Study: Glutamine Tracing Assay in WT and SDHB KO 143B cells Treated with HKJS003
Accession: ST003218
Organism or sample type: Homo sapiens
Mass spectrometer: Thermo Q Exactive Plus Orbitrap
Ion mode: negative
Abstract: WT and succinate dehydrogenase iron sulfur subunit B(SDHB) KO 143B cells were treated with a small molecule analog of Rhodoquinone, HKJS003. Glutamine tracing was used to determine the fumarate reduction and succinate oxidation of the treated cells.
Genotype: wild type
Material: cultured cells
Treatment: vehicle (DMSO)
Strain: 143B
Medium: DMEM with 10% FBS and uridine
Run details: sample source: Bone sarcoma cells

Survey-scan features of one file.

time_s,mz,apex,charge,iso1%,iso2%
623,90.026,8.9e4,-,-,-
623,180.989,8.4e4,-,-,-
623,143.035,7.8e4,-,-,-
625,271.058,1.7e5,-,-,-
625,118.950,1.3e5,-,-,-
625,150.001,7.1e4,-,-,-
625,138.970,7.0e4,-,-,-
625,135.894,7.0e4,-,-,-
625,388.994,9.5e4,-,-,-
625,252.924,7.8e4,-,-,-
626,289.068,4.3e5,1,9,-
626,182.964,7.7e4,-,-,-
627,336.888,9.2e4,-,-,-
629,135.944,8.7e4,-,-,-
629,158.943,8.3e4,-,-,-
631,273.884,1.4e5,-,-,-
631,168.980,1.4e5,-,-,-
631,136.039,9.0e4,-,-,-
631,212.057,8.4e4,-,-,-
631,167.045,7.4e4,-,-,-
631,178.902,7.4e4,-,-,-
632,94.040,1.0e5,-,-,-
633,192.911,2.0e5,-,-,-
633,294.832,1.8e5,1,31,-
633,172.957,1.2e5,-,-,-
633,136.949,1.1e5,-,-,-
633,163.039,7.6e4,-,-,-
633,162.893,7.5e4,-,-,-
635,96.976,9.6e4,-,-,-
636,216.853,2.7e5,-,-,-
636,141.055,1.0e5,-,-,-
636,135.038,9.0e4,-,-,-
636,153.066,8.4e4,-,-,-
638,76.003,1.5e5,-,-,-
638,88.987,1.2e5,-,-,-
638,192.077,8.9e4,-,-,-
638,167.057,8.6e4,-,-,-
638,153.091,8.4e4,-,-,-
639,94.003,3.8e5,-,-,-
639,207.088,1.5e5,-,-,-
639,146.046,1.5e5,-,-,-
639,118.004,1.3e5,-,-,-
639,218.068,1.3e5,-,-,-
639,117.045,1.3e5,-,-,-
639,158.054,1.2e5,-,-,-
639,187.073,1.2e5,-,-,-
639,218.104,1.2e5,-,-,-
639,174.041,1.2e5,-,-,-
639,234.100,1.2e5,-,-,-
639,215.068,1.0e5,-,-,-
639,167.045,1.0e5,-,-,-
639,72.992,1.0e5,-,-,-
639,123.038,9.6e4,-,-,-
639,164.065,9.5e4,-,-,-
639,93.045,9.5e4,-,-,-
639,231.089,9.4e4,-,-,-
639,226.110,9.1e4,-,-,-
639,220.084,8.8e4,-,-,-
639,186.067,8.4e4,-,-,-
639,84.027,8.3e4,-,-,-
639,179.071,7.9e4,-,-,-
639,156.066,7.7e4,-,-,-
639,268.096,7.6e4,-,-,-
641,266.901,2.1e5,-,-,-
641,166.974,1.5e5,-,-,-
641,236.023,1.5e5,-,-,-
641,196.903,1.3e5,-,-,-
641,350.861,9.2e4,-,-,-
644,275.089,1.1e5,-,-,-
644,163.050,7.5e4,-,-,-
644,588.076,7.1e4,1,51,-
645,132.039,1.2e5,-,-,-
645,91.039,9.9e4,-,-,-
645,112.003,9.2e4,-,-,-
645,168.041,8.7e4,-,-,-
645,178.073,8.4e4,-,-,-
646,307.578,1.4e5,-,-,-
646,140.071,8.5e4,-,-,-
648,622.177,3.0e5,1,50,16
648,621.180,2.1e5,-,-,-
648,674.078,2.0e5,1,48,-
648,615.155,1.7e5,-,-,-
648,620.171,1.4e5,-,-,-
648,667.066,1.4e5,-,-,-
648,679.095,8.0e4,1,59,27
649,673.081,2.2e5,-,-,-
649,126.019,1.6e5,-,-,-
649,668.064,1.4e5,-,-,-
649,305.069,1.2e5,2,63,-
649,137.071,9.4e4,-,-,-
649,122.071,8.2e4,-,-,-
649,163.039,8.1e4,-,-,-
649,183.138,6.8e4,-,-,-
650,273.002,1.9e5,-,-,-
650,614.157,1.5e5,-,-,-
650,669.062,1.2e5,1,49,-
650,308.076,1.2e5,2,33,-
651,261.073,2.6e5,1,15,-
651,229.046,1.6e5,1,9,-
651,672.083,1.5e5,-,-,-
651,219.007,9.4e4,-,-,-
651,678.097,8.3e4,-,-,-
651,247.057,4.6e5,1,10,-
651,370.969,1.6e5,-,-,-
651,345.025,9.1e4,-,-,-
651,372.927,7.7e4,1,13,-
652,174.937,4.6e5,-,-,-
652,194.936,3.1e5,-,-,-
652,216.919,1.7e5,-,-,-
652,197.885,1.4e5,-,-,-
652,138.970,1.2e5,-,-,-
652,254.904,9.0e4,-,-,-
652,72.992,7.1e4,-,-,-
652,252.915,6.8e4,-,-,-
653,275.018,3.2e5,1,5,-
654,97.958,1.1e5,-,-,-
654,372.985,1.0e5,-,-,-
654,96.956,1.0e5,-,-,-
654,158.054,8.4e4,-,-,-
654,167.057,7.8e4,-,-,-
654,274.965,7.6e4,-,-,-
654,109.003,7.5e4,-,-,-
655,196.923,1.8e5,-,-,-
655,179.882,1.4e5,-,-,-
655,216.981,8.3e4,-,-,-
655,260.840,7.8e4,-,-,-
655,505.933,7.5e4,-,-,-
655,402.995,1.6e5,-,-,-
657,118.941,2.7e5,-,-,-
657,131.090,9.1e4,-,-,-
657,251.962,1.6e5,2,31,-
658,504.930,3.1e5,-,-,-
658,353.900,1.8e5,1,22,-
658,550.937,1.6e5,-,-,-
658,357.913,1.4e5,1,33,-
658,115.920,8.8e4,-,-,-
658,183.102,8.1e4,-,-,-
658,103.034,7.7e4,-,-,-
658,602.911,8.7e4,-,-,-
659,179.071,8.3e4,-,-,-
659,176.935,8.0e4,-,-,-
661,113.014,3.2e5,-,-,-
661,87.035,1.5e5,-,-,-
661,290.945,8.6e4,-,-,-
661,84.989,7.2e4,-,-,-
661,149.060,6.8e4,-,-,-
662,85.028,4.8e5,-,-,-
662,176.018,4.3e5,-,-,-
662,132.028,3.1e5,-,-,-
662,112.011,2.4e5,-,-,-
662,184.954,1.8e5,-,-,-
662,83.013,9.1e4,-,-,-
662,372.971,8.2e4,-,-,-
662,376.984,8.1e4,-,-,-
662,162.893,8.0e4,-,-,-
664,215.093,1.4e5,-,-,-
664,86.032,1.1e5,-,-,-
665,214.109,8.8e4,-,-,-
667,116.024,4.9e5,-,-,-
667,117.019,4.8e5,-,-,-
667,216.089,4.5e5,-,-,-
667,123.019,4.5e5,-,-,-
667,152.046,4.3e5,-,-,-
667,97.039,4.3e5,-,-,-
667,158.046,4.3e5,-,-,-
667,190.073,4.2e5,-,-,-
667,164.046,4.2e5,-,-,-
667,150.030,4.1e5,-,-,-
667,184.062,4.1e5,-,-,-
667,214.073,3.9e5,-,-,-
667,166.061,3.9e5,-,-,-
667,138.030,3.7e5,-,-,-
667,135.030,3.7e5,-,-,-
667,134.071,3.6e5,-,-,-
667,139.050,3.5e5,-,-,-
667,188.057,3.5e5,-,-,-
667,147.030,3.4e5,-,-,-
667,160.062,3.4e5,-,-,-
667,174.067,3.3e5,-,-,-
667,178.061,3.3e5,-,-,-
667,191.057,3.2e5,-,-,-
667,200.094,3.0e5,-,-,-
667,140.046,3.0e5,-,-,-
667,196.062,2.9e5,-,-,-
667,113.035,2.9e5,-,-,-
667,161.082,2.9e5,-,-,-
667,200.057,2.8e5,-,-,-
667,193.072,2.8e5,-,-,-
667,96.055,2.8e5,-,-,-
667,159.030,2.8e5,-,-,-
667,174.078,2.8e5,-,-,-
667,104.024,2.7e5,-,-,-
667,115.014,2.7e5,-,-,-
667,132.019,2.6e5,-,-,-
667,212.094,2.6e5,-,-,-
667,151.050,2.5e5,-,-,-
667,135.019,2.5e5,-,-,-
667,155.036,2.5e5,-,-,-
667,98.035,2.5e5,-,-,-
667,203.093,2.4e5,-,-,-
